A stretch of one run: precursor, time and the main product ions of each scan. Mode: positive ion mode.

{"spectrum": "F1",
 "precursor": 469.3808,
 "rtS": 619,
 "mass_to_charge": [79.0536, 123.1166, 160.1182, 161.1309, 161.9747, 180.9844, 187.1490, 191.0001, 205.1646, 222.2384, 241.1506, 250.2226, 271.1565, 281.1848, 297.1921, 301.0747, 311.1445, 332.2437, 333.1393, 333.9997, 355.1693, 355.2742, 393.1208, 426.3800, 454.3582, 466.5342, 467.5298, 469.3821],
 "h": [8, 6, 8, 7, 9, 9, 7, 7, 6, 11, 6, 7, 7, 7, 6, 6, 7, 7, 6, 6, 6, 8, 7, 7, 6, 12, 9, 100]}

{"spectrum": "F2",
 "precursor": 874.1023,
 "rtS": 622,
 "mass_to_charge": [112.0750, 115.0774, 116.0746, 117.0932, 147.1180, 173.1112, 175.1355, 175.1808, 233.1784, 235.1570, 389.2474, 447.2949, 449.2882, 505.3253, 563.3779, 565.3920, 603.5339, 621.4167, 622.4165, 679.4593, 685.4568, 737.4976, 738.4963, 851.5775, 853.5916, 854.5859, 872.5876, 874.0965],
 "h": [4, 8, 5, 8, 5, 4, 8, 4, 7, 5, 7, 10, 6, 8, 12, 5, 5, 4, 6, 10, 5, 7, 5, 7, 8, 5, 11, 100]}

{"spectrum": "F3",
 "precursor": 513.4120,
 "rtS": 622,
 "mass_to_charge": [131.0847, 164.0813, 173.1295, 177.1093, 179.1068, 181.9527, 184.8881, 190.0946, 190.9033, 201.1586, 213.1705, 215.1311, 243.1364, 249.2366, 255.1457, 257.2711, 261.0983, 299.2379, 303.1568, 318.7937, 345.2452, 357.1425, 357.2515, 366.1540, 393.3104, 416.0764, 511.2834, 513.4109],
 "h": [7, 6, 7, 8, 6, 7, 6, 6, 6, 8, 6, 7, 9, 6, 7, 10, 6, 6, 6, 12, 6, 6, 7, 6, 6, 8, 6, 100]}

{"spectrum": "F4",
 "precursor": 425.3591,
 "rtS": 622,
 "mass_to_charge": [79.0607, 124.0914, 125.1009, 128.9744, 139.9952, 144.1723, 151.1450, 156.9697, 161.0906, 167.1329, 180.9925, 181.0219, 183.9487, 192.1088, 195.0683, 202.1013, 211.1410, 215.0436, 215.1418, 227.1067, 228.9361, 236.1149, 293.2271, 301.1631, 355.2330, 363.2501, 380.3623, 425.3612],
 "h": [19, 17, 17, 13, 15, 12, 14, 12, 14, 13, 14, 13, 13, 13, 14, 12, 21, 12, 14, 13, 15, 14, 13, 12, 13, 17, 15, 100]}

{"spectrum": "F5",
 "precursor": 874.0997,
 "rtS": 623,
 "mass_to_charge": [117.0898, 157.1042, 173.1210, 175.1331, 177.1193, 186.1233, 216.1615, 233.1760, 234.1795, 302.2148, 389.2477, 390.2543, 441.4190, 447.2917, 448.2910, 505.3278, 506.3459, 563.3768, 621.4116, 622.4140, 679.4503, 680.4517, 737.5057, 738.5075, 793.5239, 822.9151, 872.5971, 874.1010],
 "h": [10, 8, 6, 5, 4, 10, 4, 6, 4, 4, 6, 4, 5, 7, 4, 8, 4, 9, 6, 6, 8, 4, 7, 4, 6, 4, 6, 100]}

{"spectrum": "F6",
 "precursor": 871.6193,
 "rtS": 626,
 "mass_to_charge": [99.0836, 115.0746, 117.0913, 157.0993, 157.1207, 175.1329, 186.1243, 215.1437, 216.1655, 244.1658, 273.1923, 331.2105, 371.2359, 389.2422, 390.2519, 447.2929, 503.3251, 505.3303, 505.3875, 563.3802, 564.3771, 621.4169, 677.4329, 679.4593, 737.4964, 795.5425, 796.5375, 853.5804],
 "h": [47, 44, 61, 34, 60, 100, 51, 33, 32, 35, 35, 32, 29, 48, 36, 65, 27, 54, 28, 41, 32, 71, 33, 61, 49, 35, 40, 32]}

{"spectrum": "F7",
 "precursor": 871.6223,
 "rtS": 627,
 "mass_to_charge": [115.0753, 117.0912, 157.1032, 157.1250, 175.1326, 177.1217, 186.1241, 233.1752, 234.1765, 273.1814, 329.1932, 360.2447, 387.2417, 446.2767, 447.2848, 448.3009, 563.3757, 621.4074, 621.4161, 623.4262, 679.4592, 680.4559, 735.4879, 737.5027, 795.5432, 796.5410, 820.3878, 853.5835],
 "h": [44, 59, 47, 62, 36, 45, 53, 37, 40, 39, 36, 34, 36, 31, 100, 42, 43, 44, 40, 36, 51, 31, 34, 32, 45, 38, 32, 41]}

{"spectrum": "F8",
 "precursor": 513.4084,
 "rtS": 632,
 "mass_to_charge": [125.0699, 126.0566, 143.0766, 157.1367, 184.9801, 197.1475, 228.2256, 230.9362, 241.1940, 251.0414, 275.2241, 276.9448, 297.3295, 299.1523, 304.0541, 307.8054, 327.2306, 336.8213, 345.2637, 346.1768, 364.9913, 375.3320, 415.8051, 443.1582, 450.4437, 470.3905, 511.4203, 513.4082],
 "h": [10, 9, 8, 8, 9, 9, 8, 9, 8, 9, 8, 8, 8, 9, 9, 8, 9, 8, 12, 8, 10, 8, 9, 9, 8, 10, 14, 100]}

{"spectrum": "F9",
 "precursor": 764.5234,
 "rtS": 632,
 "mass_to_charge": [101.0717, 117.0921, 135.0884, 175.1310, 215.1415, 313.1958, 331.2040, 371.2350, 380.2452, 409.2606, 409.7705, 438.2909, 438.8028, 439.3029, 447.2924, 467.3025, 525.3376, 551.5027, 561.3586, 563.3845, 577.5151, 583.3904, 589.5123, 621.4016, 671.4473, 737.4911, 739.5345, 764.5208],
 "h": [23, 24, 20, 34, 35, 25, 20, 23, 35, 24, 30, 25, 24, 20, 21, 21, 26, 26, 26, 21, 37, 25, 27, 19, 25, 36, 20, 100]}

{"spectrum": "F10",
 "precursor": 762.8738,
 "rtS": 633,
 "mass_to_charge": [99.0840, 101.0697, 115.0746, 117.0900, 157.1177, 175.1343, 186.1228, 233.1768, 235.1571, 244.1707, 267.1074, 313.1939, 380.2445, 409.2659, 409.7566, 438.7892, 447.2863, 458.3034, 467.3066, 467.8184, 496.3309, 505.3380, 525.3583, 553.3580, 554.3658, 563.3707, 583.3940, 679.4529],
 "h": [46, 64, 83, 46, 55, 71, 74, 47, 55, 51, 59, 39, 57, 67, 48, 73, 53, 48, 74, 49, 67, 66, 39, 39, 40, 87, 100, 52]}

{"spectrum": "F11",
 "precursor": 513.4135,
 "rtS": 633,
 "mass_to_charge": [90.9796, 125.0855, 135.1254, 135.8218, 161.1361, 184.8936, 187.1139, 200.7840, 233.1314, 256.0993, 256.2574, 260.2064, 283.2633, 299.2004, 307.2164, 307.8092, 319.2152, 321.2285, 344.2195, 371.2458, 407.3289, 413.2919, 416.2268, 451.1908, 464.2759, 511.2749, 511.5581, 513.4109],
 "h": [6, 6, 6, 6, 6, 6, 6, 6, 6, 5, 9, 6, 8, 5, 6, 6, 7, 6, 10, 6, 6, 6, 6, 6, 8, 6, 6, 100]}

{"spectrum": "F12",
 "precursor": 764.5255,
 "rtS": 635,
 "mass_to_charge": [117.0928, 118.0900, 315.1797, 351.2208, 351.2494, 371.7516, 380.7660, 389.2508, 438.2839, 438.7905, 439.2876, 447.3019, 467.3115, 467.8324, 496.3336, 525.3419, 554.3624, 577.5170, 578.5075, 583.9011, 603.4063, 612.4158, 621.4258, 679.4672, 680.4540, 737.5011, 738.5165, 764.5211],
 "h": [25, 15, 16, 20, 15, 18, 19, 22, 23, 18, 24, 15, 28, 24, 24, 20, 21, 44, 25, 22, 20, 17, 17, 40, 16, 41, 19, 100]}

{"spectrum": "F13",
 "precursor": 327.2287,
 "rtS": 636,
 "mass_to_charge": [83.0856, 118.0619, 121.0984, 126.9676, 137.1365, 140.1153, 153.1310, 158.9810, 159.1264, 186.0576, 196.1217, 203.1427, 211.8831, 215.8869, 222.1082, 230.8732, 231.1386, 243.8970, 244.8847, 253.1211, 260.8962, 261.8844, 282.1258, 283.1751, 284.3303, 285.1811, 325.2090, 327.2286],
 "h": [11, 10, 9, 11, 9, 9, 9, 10, 12, 12, 8, 11, 9, 22, 10, 9, 11, 8, 11, 9, 8, 14, 9, 8, 9, 9, 14, 100]}

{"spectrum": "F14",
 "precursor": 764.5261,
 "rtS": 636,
 "mass_to_charge": [198.9727, 265.2550, 313.1964, 322.2980, 331.2180, 351.7279, 380.2385, 380.7448, 389.2448, 467.3035, 467.8050, 495.3199, 496.3235, 503.3122, 524.3052, 525.3571, 551.5062, 577.5093, 578.5215, 583.9084, 590.5327, 591.5366, 621.4189, 622.4451, 680.4566, 737.5002, 738.4941, 764.5216],
 "h": [13, 13, 13, 14, 17, 30, 17, 13, 13, 19, 19, 15, 37, 16, 16, 20, 42, 24, 29, 12, 19, 13, 31, 16, 16, 30, 16, 100]}

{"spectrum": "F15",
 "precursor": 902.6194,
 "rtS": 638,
 "mass_to_charge": [87.0451, 99.0826, 115.0741, 117.0918, 145.9895, 157.1023, 158.1274, 159.1288, 175.1339, 186.1245, 235.1753, 291.2146, 331.2127, 371.2366, 389.2505, 447.2997, 448.2857, 503.3104, 505.3326, 561.3585, 621.4160, 679.4521, 680.4522, 736.6614, 853.5854, 854.5896, 900.5699, 902.6191],
 "h": [6, 10, 12, 19, 6, 8, 8, 5, 8, 9, 6, 8, 6, 7, 7, 14, 6, 6, 7, 7, 5, 20, 6, 6, 7, 5, 6, 100]}

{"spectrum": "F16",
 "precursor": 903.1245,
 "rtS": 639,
 "mass_to_charge": [100.0849, 117.0906, 157.1010, 157.1259, 175.1339, 186.1238, 215.1450, 215.1633, 272.1953, 313.1939, 389.2469, 447.2908, 505.3226, 506.3434, 561.3626, 563.3847, 564.3705, 621.4102, 622.4223, 677.4483, 679.4568, 737.4905, 795.5350, 796.5536, 853.5984, 901.5810, 901.6219, 903.1215],
 "h": [5, 11, 9, 7, 14, 9, 6, 5, 4, 5, 11, 10, 10, 6, 4, 6, 5, 9, 5, 4, 7, 5, 5, 5, 8, 5, 8, 100]}

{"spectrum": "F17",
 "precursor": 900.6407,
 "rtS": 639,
 "mass_to_charge": [99.0822, 102.0753, 117.0902, 157.1087, 175.1337, 186.1215, 206.1428, 215.1437, 233.1777, 244.1697, 255.1554, 313.1975, 331.2126, 389.2463, 390.2517, 445.2812, 447.2951, 505.3348, 563.3743, 564.3712, 583.8940, 621.4276, 622.4131, 679.4511, 680.4564, 737.4997, 796.5504, 853.5753],
 "h": [37, 35, 46, 45, 95, 97, 34, 100, 41, 44, 37, 35, 44, 55, 44, 41, 59, 40, 64, 46, 37, 53, 55, 55, 36, 85, 66, 65]}

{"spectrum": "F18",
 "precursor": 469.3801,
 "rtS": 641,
 "mass_to_charge": [97.0636, 136.0605, 140.0707, 149.0290, 150.1425, 158.9710, 169.0453, 181.0511, 185.0154, 185.0505, 189.0084, 190.9921, 205.0141, 215.0440, 226.2063, 231.0632, 249.1083, 255.0807, 287.1745, 301.2153, 319.6985, 337.0769, 349.0380, 353.2320, 396.3281, 466.5284, 467.2747, 469.3842],
 "h": [5, 5, 6, 6, 6, 6, 7, 11, 5, 6, 5, 5, 8, 5, 6, 6, 6, 7, 9, 6, 5, 6, 5, 7, 5, 12, 5, 100]}

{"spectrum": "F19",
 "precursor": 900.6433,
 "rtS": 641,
 "mass_to_charge": [81.0743, 111.1176, 117.0913, 137.1106, 157.1049, 175.1341, 186.1212, 187.1276, 197.1197, 215.1470, 234.1751, 273.1847, 331.2185, 371.2389, 389.2566, 505.3326, 506.3449, 564.3818, 621.4137, 677.4512, 679.4652, 737.5012, 738.5117, 795.5438, 796.5544, 853.5765, 854.5920, 895.7329],
 "h": [22, 24, 72, 24, 31, 69, 25, 21, 28, 36, 29, 21, 22, 37, 46, 40, 35, 24, 100, 28, 42, 23, 31, 29, 22, 21, 28, 21]}

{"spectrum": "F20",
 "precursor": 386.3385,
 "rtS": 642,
 "mass_to_charge": [110.0975, 111.1218, 121.1072, 125.0723, 130.0786, 135.1170, 150.9425, 157.0970, 159.1140, 163.0752, 175.0181, 181.1533, 197.1254, 212.0898, 219.1077, 250.1888, 251.0353, 262.1791, 317.2121, 319.1658, 321.3071, 338.1910, 339.8709, 342.1688, 343.2162, 347.9621, 371.3140, 386.3408],
 "h": [7, 7, 6, 7, 6, 7, 5, 5, 6, 5, 6, 5, 5, 7, 6, 5, 6, 5, 6, 5, 5, 7, 5, 6, 7, 5, 7, 100]}

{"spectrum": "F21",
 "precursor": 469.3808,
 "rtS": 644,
 "mass_to_charge": [95.0164, 104.9715, 139.0376, 140.0684, 156.9824, 157.0148, 166.0915, 176.9853, 185.0133, 241.0770, 244.1359, 270.1107, 271.1080, 285.1625, 286.1132, 287.1328, 287.1719, 288.1839, 306.1306, 309.1449, 337.1440, 339.1750, 385.1696, 418.4321, 422.0546, 467.3566, 467.5672, 469.3842],
 "h": [7, 9, 6, 6, 6, 5, 5, 8, 5, 5, 6, 5, 6, 7, 5, 6, 16, 5, 5, 6, 6, 5, 5, 5, 5, 5, 5, 100]}

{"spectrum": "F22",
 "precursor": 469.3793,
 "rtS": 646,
 "mass_to_charge": [104.9695, 114.0895, 133.1044, 133.9888, 137.1292, 145.0162, 170.9921, 171.9992, 195.0643, 199.0287, 201.0208, 210.1059, 217.0375, 239.0535, 249.1586, 257.1533, 287.1761, 288.1692, 293.2071, 301.1119, 339.1777, 369.1121, 386.9778, 399.7824, 439.1631, 457.2787, 465.7936, 469.3844],
 "h": [7, 5, 8, 5, 6, 6, 5, 6, 6, 7, 9, 6, 6, 5, 6, 7, 8, 11, 6, 6, 5, 5, 5, 6, 5, 6, 6, 100]}

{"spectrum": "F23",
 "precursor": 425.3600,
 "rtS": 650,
 "mass_to_charge": [82.0688, 103.9091, 117.9570, 118.9665, 119.9528, 149.0121, 156.0399, 167.0152, 169.0191, 170.9950, 173.0092, 184.0569, 185.0117, 187.0324, 187.1876, 188.0015, 189.0003, 199.0130, 201.0189, 203.0181, 252.1135, 259.0952, 283.1018, 286.1131, 341.2538, 343.1966, 360.2015, 425.3583],
 "h": [19, 15, 16, 13, 13, 14, 14, 14, 13, 30, 39, 13, 36, 13, 15, 14, 30, 13, 20, 14, 13, 13, 13, 14, 13, 16, 14, 100]}

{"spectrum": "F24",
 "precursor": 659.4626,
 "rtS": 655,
 "mass_to_charge": [93.9384, 178.1138, 211.1040, 211.1486, 221.2238, 231.2237, 235.1788, 237.1246, 247.2080, 264.9966, 293.8784, 316.2219, 318.2080, 335.2588, 339.2522, 341.2615, 375.2557, 419.2581, 420.2526, 421.1163, 421.3080, 423.2360, 493.2792, 526.5164, 545.2387, 548.2365, 578.1982, 659.4625],
 "h": [4, 4, 4, 4, 4, 4, 3, 4, 4, 4, 4, 4, 4, 4, 4, 3, 4, 4, 3, 4, 5, 4, 4, 4, 4, 3, 3, 100]}

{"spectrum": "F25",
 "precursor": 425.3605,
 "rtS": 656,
 "mass_to_charge": [82.9463, 109.1064, 118.9710, 131.0053, 144.9995, 145.0134, 157.0314, 158.9932, 159.9703, 170.9981, 173.0048, 174.9949, 176.9862, 177.0027, 179.0018, 181.0586, 184.9826, 187.0054, 187.0339, 189.0061, 190.9045, 195.0710, 199.0269, 201.0295, 238.1143, 341.1893, 343.1949, 425.3595],
 "h": [13, 13, 18, 13, 12, 13, 29, 18, 14, 42, 18, 29, 17, 12, 14, 20, 15, 18, 18, 17, 13, 13, 14, 22, 12, 13, 15, 100]}

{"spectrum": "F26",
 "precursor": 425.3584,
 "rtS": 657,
 "mass_to_charge": [118.9676, 132.0106, 145.0151, 148.0166, 157.0142, 157.9858, 158.9999, 164.0842, 165.0200, 169.0345, 170.9953, 173.0133, 174.9921, 181.0520, 184.9869, 185.0107, 186.9825, 187.0053, 189.0029, 189.0207, 191.0039, 201.0252, 211.0317, 215.0208, 239.0660, 255.0809, 343.1882, 425.3595],
 "h": [15, 11, 14, 12, 11, 22, 17, 13, 11, 13, 23, 12, 15, 16, 22, 16, 13, 20, 22, 16, 11, 15, 11, 14, 17, 11, 11, 100]}

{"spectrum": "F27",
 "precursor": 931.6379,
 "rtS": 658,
 "mass_to_charge": [115.0740, 117.0906, 157.1230, 175.1310, 187.1250, 233.1693, 234.1783, 235.1514, 244.1656, 302.2168, 331.2127, 360.2679, 371.2328, 389.2467, 390.2517, 447.2957, 486.1004, 505.3369, 563.3723, 621.4124, 679.4587, 680.4585, 737.5041, 793.5231, 795.5347, 796.5467, 912.6117, 931.6426],
 "h": [11, 15, 17, 13, 8, 10, 10, 10, 14, 13, 11, 8, 8, 23, 10, 13, 7, 17, 11, 14, 16, 8, 19, 8, 11, 7, 7, 100]}

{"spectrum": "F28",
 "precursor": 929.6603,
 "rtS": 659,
 "mass_to_charge": [115.0726, 115.0982, 117.0905, 157.1005, 175.1316, 186.1241, 193.1575, 198.9772, 233.1749, 234.1821, 255.1558, 389.2541, 447.2916, 503.3277, 505.3350, 506.3265, 563.3821, 564.3843, 621.4086, 622.4213, 679.4553, 680.4601, 737.5110, 738.5023, 795.5330, 853.5911, 854.5784, 911.6371],
 "h": [35, 32, 67, 66, 42, 72, 31, 33, 68, 48, 31, 44, 52, 34, 40, 37, 76, 53, 100, 65, 80, 50, 69, 58, 82, 36, 34, 53]}

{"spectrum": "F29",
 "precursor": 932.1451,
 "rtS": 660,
 "mass_to_charge": [87.0454, 99.0822, 117.0898, 157.1087, 175.1356, 233.1820, 235.1635, 252.2083, 273.2035, 291.2157, 331.2398, 389.2504, 401.1390, 429.2814, 505.3352, 561.3453, 563.3770, 619.3981, 621.4145, 679.4575, 680.4569, 737.4995, 738.4979, 795.5469, 851.5609, 853.5720, 930.5698, 932.1445],
 "h": [5, 5, 6, 11, 8, 9, 7, 5, 5, 5, 5, 11, 5, 5, 8, 6, 7, 10, 6, 11, 8, 12, 7, 12, 5, 9, 5, 100]}

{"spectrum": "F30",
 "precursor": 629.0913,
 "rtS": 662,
 "mass_to_charge": [99.0813, 128.0913, 158.9586, 175.1356, 286.0057, 322.2128, 331.2134, 379.2319, 380.7452, 389.2557, 390.2617, 409.7697, 429.7914, 438.2838, 447.2894, 467.1505, 467.3045, 467.8037, 496.8480, 503.3362, 505.3323, 518.2703, 541.2587, 554.8578, 563.3824, 564.3718, 621.4223, 629.0977],
 "h": [8, 8, 9, 17, 11, 9, 9, 9, 12, 19, 9, 10, 19, 13, 15, 9, 19, 9, 11, 8, 21, 9, 9, 8, 12, 10, 10, 100]}

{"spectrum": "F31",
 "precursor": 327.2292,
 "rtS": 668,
 "mass_to_charge": [115.9627, 116.9715, 117.9654, 133.9797, 156.9825, 167.0382, 174.9104, 186.8777, 192.8778, 202.8649, 203.8905, 215.8884, 216.8922, 218.8867, 220.8701, 228.8936, 233.8991, 234.9004, 235.8960, 235.9223, 238.8796, 240.8797, 243.8835, 261.8932, 264.8951, 324.8157, 325.2132, 327.2288],
 "h": [11, 8, 12, 8, 13, 8, 8, 10, 11, 14, 20, 9, 15, 11, 18, 16, 19, 11, 17, 8, 16, 11, 10, 10, 9, 8, 29, 100]}

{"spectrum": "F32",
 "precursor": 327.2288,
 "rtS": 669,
 "mass_to_charge": [115.9643, 116.9711, 117.9611, 126.9682, 143.9769, 189.0059, 192.8728, 204.8632, 210.8847, 212.8779, 215.8898, 217.8840, 220.8643, 222.8653, 228.8900, 229.8884, 230.8678, 232.8596, 233.8996, 235.8968, 238.8804, 243.8807, 245.0351, 245.8814, 253.9063, 261.8912, 325.2122, 327.2297],
 "h": [12, 13, 8, 15, 8, 13, 9, 8, 14, 8, 22, 7, 17, 22, 15, 8, 7, 7, 38, 14, 18, 17, 8, 7, 10, 6, 10, 100]}

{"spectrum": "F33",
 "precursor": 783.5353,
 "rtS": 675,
 "mass_to_charge": [157.1228, 175.1340, 186.1293, 195.0021, 233.1724, 273.2069, 389.2480, 409.2630, 424.0706, 438.2888, 438.7873, 447.2961, 496.3238, 496.8279, 505.3327, 517.8906, 525.3488, 554.3807, 566.4102, 603.4036, 621.4113, 632.4392, 641.4215, 661.4407, 679.4575, 738.5013, 773.7781, 783.5392],
 "h": [36, 29, 29, 26, 23, 22, 42, 25, 21, 28, 26, 29, 21, 22, 22, 20, 47, 35, 21, 27, 22, 22, 26, 23, 35, 24, 20, 100]}

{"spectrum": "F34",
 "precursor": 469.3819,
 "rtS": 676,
 "mass_to_charge": [64.9387, 107.9680, 172.9928, 174.9948, 179.0132, 187.0063, 188.0179, 190.9950, 191.0417, 192.0266, 200.9963, 208.8888, 213.0404, 249.1305, 249.9532, 254.0077, 271.0623, 281.1422, 287.1667, 295.1301, 297.1003, 299.1979, 301.1707, 336.1873, 339.1907, 341.1789, 378.9998, 469.3825],
 "h": [6, 7, 7, 9, 10, 6, 6, 7, 6, 6, 6, 7, 11, 7, 7, 7, 7, 6, 7, 10, 7, 7, 11, 7, 9, 11, 7, 100]}

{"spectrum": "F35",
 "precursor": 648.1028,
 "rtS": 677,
 "mass_to_charge": [111.1156, 157.1270, 168.0934, 180.9688, 186.1149, 256.0806, 322.2343, 327.2214, 328.1774, 343.2253, 345.2054, 371.2424, 380.2479, 414.2710, 429.2886, 431.3341, 447.2899, 467.3051, 480.0976, 496.8436, 555.3802, 561.3615, 564.3776, 603.3995, 612.9216, 645.4885, 646.5159, 648.1031],
 "h": [16, 17, 15, 15, 19, 15, 15, 28, 15, 23, 17, 18, 34, 17, 16, 18, 46, 17, 20, 18, 15, 21, 17, 29, 17, 60, 18, 100]}

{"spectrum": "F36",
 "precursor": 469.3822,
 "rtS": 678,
 "mass_to_charge": [143.9554, 144.9758, 153.0047, 154.0821, 163.0038, 169.0297, 174.9944, 181.0203, 184.9854, 185.0129, 191.0000, 203.0216, 209.0183, 209.1244, 218.0774, 229.1517, 237.0571, 237.1214, 255.0753, 266.0361, 278.0610, 312.1453, 341.1761, 357.1837, 359.1897, 421.3567, 466.5325, 469.3857],
 "h": [6, 7, 9, 8, 6, 6, 7, 7, 7, 9, 7, 7, 8, 6, 7, 7, 7, 7, 7, 7, 9, 7, 7, 7, 7, 7, 12, 100]}

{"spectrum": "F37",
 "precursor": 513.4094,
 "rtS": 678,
 "mass_to_charge": [90.0662, 170.1559, 177.1229, 190.9098, 229.1213, 239.2416, 256.2594, 269.0174, 270.9968, 283.2645, 284.2670, 327.2207, 329.0674, 343.2234, 344.2199, 346.9358, 347.0062, 351.1396, 351.2290, 375.1669, 378.1221, 385.2087, 386.1690, 445.1737, 469.3914, 470.8094, 510.4847, 513.4128],
 "h": [10, 8, 9, 8, 8, 9, 17, 8, 8, 14, 9, 8, 8, 9, 8, 8, 9, 9, 9, 9, 10, 9, 9, 8, 8, 8, 10, 100]}

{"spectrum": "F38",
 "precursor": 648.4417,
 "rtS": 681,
 "mass_to_charge": [117.0923, 157.1036, 187.1303, 232.1099, 313.1964, 331.2135, 342.2179, 343.2285, 351.7235, 380.2450, 380.7507, 389.2517, 409.2620, 429.2908, 438.2822, 445.2880, 447.2868, 448.2899, 504.3236, 505.3314, 507.3381, 525.3469, 554.3750, 563.3736, 583.3999, 621.4017, 645.4820, 648.4418],
 "h": [21, 8, 8, 10, 11, 15, 10, 10, 9, 10, 14, 14, 11, 8, 19, 8, 9, 10, 10, 8, 10, 12, 9, 11, 12, 10, 15, 100]}

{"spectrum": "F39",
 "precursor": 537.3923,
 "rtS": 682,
 "mass_to_charge": [123.1171, 183.0659, 207.9562, 231.0634, 241.0462, 246.9204, 255.0669, 256.2646, 256.8541, 257.2589, 263.0457, 269.1316, 279.9836, 282.2759, 291.8101, 301.2096, 312.2893, 332.9080, 370.1633, 373.1770, 382.0786, 408.7749, 413.1066, 415.8017, 455.0375, 471.0546, 535.3192, 537.3926],
 "h": [6, 7, 7, 6, 6, 6, 6, 6, 7, 6, 6, 7, 6, 7, 6, 9, 7, 7, 6, 6, 6, 7, 7, 8, 7, 6, 29, 100]}

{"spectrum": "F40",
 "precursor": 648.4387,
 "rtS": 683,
 "mass_to_charge": [157.1034, 158.9586, 175.1323, 233.1737, 273.1870, 313.1882, 343.2198, 371.2330, 379.2398, 389.2501, 409.2652, 438.2940, 438.7969, 447.2939, 487.3108, 496.3316, 496.8272, 503.3359, 505.3324, 524.3428, 525.3405, 525.8555, 563.4855, 564.3825, 621.4200, 645.4924, 646.4911, 648.4421],
 "h": [9, 9, 9, 15, 8, 12, 8, 13, 12, 9, 16, 13, 12, 17, 14, 16, 9, 8, 9, 8, 12, 8, 8, 9, 13, 21, 10, 100]}

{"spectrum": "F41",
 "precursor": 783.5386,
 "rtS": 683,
 "mass_to_charge": [117.0883, 173.1542, 195.0034, 233.1778, 313.1926, 351.2227, 379.7354, 380.2402, 389.2581, 408.7629, 410.2592, 429.2797, 438.2891, 438.7873, 448.3038, 466.3077, 467.3103, 496.3227, 496.8330, 506.3302, 525.8500, 554.3660, 583.3857, 679.4659, 679.4734, 737.5047, 781.5214, 783.5411],
 "h": [54, 27, 19, 48, 22, 29, 19, 24, 38, 17, 20, 20, 39, 38, 35, 36, 23, 45, 20, 17, 22, 35, 41, 22, 28, 21, 20, 100]}

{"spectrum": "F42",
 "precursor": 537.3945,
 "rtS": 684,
 "mass_to_charge": [57.9124, 88.0759, 160.9976, 175.0105, 224.9973, 236.8399, 256.2874, 264.2592, 269.9377, 272.9519, 283.2603, 285.1660, 299.3074, 315.1305, 320.1681, 323.0305, 324.9984, 335.0002, 373.2252, 373.2674, 424.9796, 427.1459, 451.2547, 459.0405, 469.1332, 490.3475, 535.3259, 537.3942],
 "h": [11, 11, 10, 8, 8, 12, 8, 8, 8, 10, 9, 11, 8, 9, 8, 9, 11, 9, 8, 9, 8, 9, 10, 9, 10, 10, 36, 100]}

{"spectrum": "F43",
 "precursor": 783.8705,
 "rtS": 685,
 "mass_to_charge": [155.0806, 186.1249, 195.0047, 371.2444, 380.2455, 389.2471, 409.2661, 410.2774, 438.7830, 447.2926, 467.3096, 467.7966, 496.3325, 496.8208, 497.3277, 505.3312, 525.3541, 525.8474, 526.3519, 554.3667, 583.3851, 583.8931, 621.4250, 641.4354, 679.4616, 737.5131, 767.4982, 783.8736],
 "h": [8, 11, 12, 10, 21, 8, 15, 8, 10, 9, 10, 13, 21, 9, 9, 13, 13, 11, 8, 12, 15, 10, 9, 9, 10, 10, 9, 100]}

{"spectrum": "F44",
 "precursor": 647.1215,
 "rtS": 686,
 "mass_to_charge": [97.0657, 117.0895, 175.1391, 273.7031, 315.1916, 321.2385, 322.2002, 327.2275, 331.2104, 351.2315, 357.0193, 380.2430, 380.7354, 389.2470, 409.2743, 409.7762, 447.2980, 448.2978, 467.3126, 505.3366, 563.3725, 603.8954, 612.4088, 621.4213, 632.4239, 632.8088, 643.5576, 645.4925],
 "h": [26, 26, 21, 22, 23, 30, 22, 34, 29, 36, 22, 29, 21, 37, 37, 32, 26, 25, 29, 47, 33, 22, 21, 26, 21, 25, 25, 100]}

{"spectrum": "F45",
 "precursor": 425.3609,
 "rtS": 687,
 "mass_to_charge": [98.9733, 116.9721, 118.9678, 145.0144, 147.0116, 156.9812, 158.9954, 167.0410, 169.0018, 170.9946, 171.0339, 173.0074, 174.9898, 181.0544, 185.0138, 186.9854, 189.0096, 191.0032, 199.0020, 199.0276, 213.0378, 225.0416, 293.1255, 335.1602, 359.2102, 377.2741, 395.2260, 425.3586],
 "h": [17, 13, 14, 16, 20, 16, 15, 17, 13, 26, 14, 18, 23, 20, 51, 20, 17, 14, 16, 20, 15, 16, 18, 14, 18, 13, 21, 100]}

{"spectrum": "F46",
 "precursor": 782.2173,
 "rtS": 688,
 "mass_to_charge": [87.0480, 157.1229, 175.1334, 195.0031, 197.1170, 233.1758, 302.7042, 380.2382, 389.2538, 390.2552, 409.2661, 409.7665, 427.3006, 438.2787, 447.2849, 467.3071, 467.8141, 496.3297, 496.8319, 525.3584, 525.8491, 554.3719, 554.8759, 583.3944, 603.4097, 641.9321, 681.4515, 737.5012],
 "h": [37, 47, 79, 42, 47, 100, 38, 48, 36, 42, 79, 77, 52, 76, 43, 66, 43, 61, 51, 47, 59, 80, 41, 99, 43, 42, 46, 78]}

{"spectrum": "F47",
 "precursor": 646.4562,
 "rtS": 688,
 "mass_to_charge": [99.0833, 158.9661, 212.1419, 313.2067, 321.2430, 323.2055, 331.2107, 342.2195, 347.1568, 380.2351, 380.7487, 389.2478, 400.2596, 409.2517, 409.7617, 411.1010, 430.2778, 438.2851, 445.2743, 447.2844, 452.2559, 496.8448, 505.3388, 525.3489, 525.8685, 548.4502, 621.4091, 644.1194],
 "h": [34, 30, 28, 27, 31, 28, 47, 26, 32, 33, 49, 100, 31, 30, 54, 28, 27, 38, 32, 66, 28, 28, 45, 33, 27, 28, 67, 26]}

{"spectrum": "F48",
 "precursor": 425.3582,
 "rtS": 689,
 "mass_to_charge": [118.9773, 139.9954, 142.0040, 142.9986, 152.9979, 167.0124, 167.1049, 169.0131, 170.9929, 173.0124, 174.9893, 179.0432, 181.0509, 183.0509, 184.9863, 187.0145, 189.0038, 195.0626, 199.0298, 201.0209, 209.0784, 219.0353, 229.0553, 241.0690, 244.0923, 263.0616, 359.2103, 425.3581],
 "h": [11, 14, 12, 16, 18, 11, 11, 18, 17, 36, 19, 11, 20, 19, 15, 16, 27, 12, 21, 19, 15, 11, 13, 12, 17, 12, 26, 100]}

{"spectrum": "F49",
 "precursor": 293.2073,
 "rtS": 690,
 "mass_to_charge": [78.9265, 115.9643, 116.9657, 117.9592, 118.1527, 118.9665, 119.9561, 133.9358, 133.9723, 135.9725, 147.1231, 149.0922, 158.9610, 168.9833, 185.9684, 195.0877, 195.9605, 196.9718, 199.8698, 200.8602, 211.9458, 213.9396, 216.1852, 229.9562, 247.9685, 248.9735, 268.0402, 291.1617],
 "h": [7, 95, 8, 100, 7, 11, 20, 9, 17, 8, 10, 8, 8, 7, 8, 7, 8, 7, 10, 8, 23, 12, 8, 19, 16, 9, 7, 8]}

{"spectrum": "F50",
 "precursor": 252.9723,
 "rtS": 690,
 "mass_to_charge": [76.9339, 94.9427, 97.9567, 99.9478, 115.9640, 116.9732, 117.9597, 118.9620, 119.9535, 122.9781, 125.8648, 127.9563, 131.0939, 133.9717, 135.0816, 142.1580, 142.9626, 148.0842, 151.0963, 159.0312, 181.9835, 183.1196, 190.0127, 211.1153, 211.9363, 236.1122, 237.1488, 246.0527],
 "h": [13, 8, 10, 11, 67, 11, 100, 7, 13, 6, 6, 14, 6, 8, 7, 7, 8, 7, 9, 7, 7, 6, 9, 9, 6, 6, 6, 7]}

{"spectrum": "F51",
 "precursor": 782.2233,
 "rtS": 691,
 "mass_to_charge": [117.0943, 157.1181, 195.0046, 198.9783, 331.2141, 342.2238, 371.2501, 380.2469, 380.7403, 389.2511, 409.2644, 438.2778, 447.2957, 467.3151, 467.7987, 496.3293, 496.8219, 554.3655, 563.3710, 582.8895, 583.3929, 583.9007, 584.3860, 612.9138, 641.9436, 679.4530, 737.5038, 738.5117],
 "h": [37, 36, 43, 33, 44, 37, 33, 45, 42, 43, 100, 64, 48, 35, 36, 62, 59, 50, 37, 35, 35, 35, 37, 33, 38, 36, 46, 42]}

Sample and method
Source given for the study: environmental samples
Instrument: maXis
Preparation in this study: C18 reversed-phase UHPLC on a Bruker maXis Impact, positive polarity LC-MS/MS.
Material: bacterial isolate
Setting: cave
Study: Cave Bacteria Metabolic Profiling
Tags: Cave Bacteria
